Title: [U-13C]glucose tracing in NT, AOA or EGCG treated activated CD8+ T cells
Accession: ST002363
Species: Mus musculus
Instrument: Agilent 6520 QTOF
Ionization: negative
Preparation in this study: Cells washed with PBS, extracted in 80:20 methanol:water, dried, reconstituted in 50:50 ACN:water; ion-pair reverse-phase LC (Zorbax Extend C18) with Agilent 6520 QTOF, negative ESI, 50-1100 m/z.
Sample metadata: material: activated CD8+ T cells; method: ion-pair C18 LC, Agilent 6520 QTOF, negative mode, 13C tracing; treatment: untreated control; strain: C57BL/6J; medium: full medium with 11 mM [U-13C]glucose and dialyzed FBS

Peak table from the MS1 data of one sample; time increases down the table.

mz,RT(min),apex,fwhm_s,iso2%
489.820,6.41,2.7e3,2,-
751.722,6.41,2.6e3,2,-
691.743,6.41,2.5e3,3,-
811.700,6.41,2.0e3,2,-
833.684,6.41,1.7e3,2,-
1062.622,6.41,1.7e3,2,-
953.642,6.41,1.4e3,2,-
1013.624,6.41,1.2e3,1,-
669.759,6.42,3.7e3,2,-
789.715,6.42,2.9e3,2,-
238.910,6.42,2.9e3,2,-
1002.629,6.42,2.8e3,2,-
920.666,6.42,2.5e3,2,-
909.677,6.42,2.4e3,2,-
931.662,6.42,2.0e3,2,-
991.641,6.42,1.9e3,1,-
871.679,6.42,1.8e3,2,-
664.813,6.42,1.7e3,3,-
1051.617,6.42,1.7e3,1,-
1122.592,6.42,1.6e3,2,-
593.853,6.42,1.6e3,1,-
735.785,6.42,1.5e3,2,-
1111.598,6.42,1.4e3,1,-
767.735,6.42,4.2e3,3,-
980.647,6.42,3.6e3,2,-
729.737,6.42,3.6e3,2,-
778.725,6.42,3.6e3,3,-
827.715,6.42,3.4e3,3,-
1078.623,6.42,2.9e3,2,-
849.698,6.42,2.7e3,4,-
467.837,6.42,2.5e3,3,-
1100.610,6.42,2.4e3,1,-
1029.637,6.42,2.0e3,1,-
969.658,6.42,2.0e3,3,-
1040.624,6.42,1.6e3,2,-
746.772,6.42,1.4e3,3,-
1089.616,6.42,1.4e3,3,-
886.024,6.42,1.2e3,1,-
973.319,6.42,1.2e3,2,-
318.877,6.43,4.5e3,4,-
887.693,6.43,3.4e3,3,-
947.675,6.43,3.2e3,2,-
1007.652,6.43,3.2e3,2,-
898.684,6.43,2.9e3,3,-
1018.644,6.43,2.1e3,3,-
1116.621,6.43,2.1e3,2,-
1127.613,6.43,1.7e3,2,-
944.013,6.43,1.4e3,2,-
1023.980,6.43,1.4e3,2,-
218.933,6.43,1.4e3,3,-
1198.585,6.43,1.3e3,2,-
1031.309,6.43,1.3e3,2,-
871.364,6.43,1.2e3,2,-
817.736,6.43,1.2e3,5,-
996.662,6.43,3.9e3,2,-
1105.628,6.43,3.1e3,2,-
1176.599,6.43,2.5e3,2,-
1067.634,6.43,2.5e3,2,-
922.029,6.43,2.1e3,1,-
987.342,6.43,1.9e3,1,-
1165.608,6.43,1.9e3,2,-
1001.997,6.43,1.9e3,2,-
976.670,6.43,1.8e3,2,-
1074.644,6.43,1.7e3,1,-
1009.325,6.43,1.7e3,2,-
929.361,6.43,1.6e3,2,-
1169.276,6.43,1.5e3,1,-
1214.597,6.43,1.4e3,1,-
1161.942,6.43,1.4e3,1,-
1016.659,6.43,1.3e3,1,-
1045.648,6.43,4.7e3,1,-
783.751,6.43,4.5e3,1,-
663.792,6.43,4.5e3,1,-
296.894,6.43,4.3e3,2,-
412.882,6.43,4.2e3,2,-
843.730,6.43,4.2e3,1,-
603.813,6.43,4.0e3,1,-
1154.616,6.43,3.7e3,1,-
903.711,6.43,3.6e3,2,-
963.691,6.43,3.3e3,1,-
98.974,6.43,3.3e3,4,-
1094.639,6.43,3.1e3,1,-
1023.668,6.43,2.5e3,1,-
196.950,6.43,2.4e3,2,-
954.687,6.43,2.3e3,1,-
892.715,6.43,2.2e3,1,-
994.671,6.43,2.2e3,1,-
1083.650,6.43,1.9e3,1,-
907.373,6.43,1.9e3,1,-
1121.958,6.43,1.8e3,1,-
962.017,6.43,1.8e3,2,-
947.358,6.43,1.8e3,1,-
1027.330,6.43,1.7e3,1,-
969.338,6.43,1.7e3,2,-
882.039,6.43,1.7e3,1,-
1114.632,6.43,1.7e3,1,-
1143.629,6.43,1.7e3,1,-
1081.972,6.43,1.7e3,1,-
1041.985,6.43,1.6e3,2,-
1107.301,6.43,1.6e3,1,-
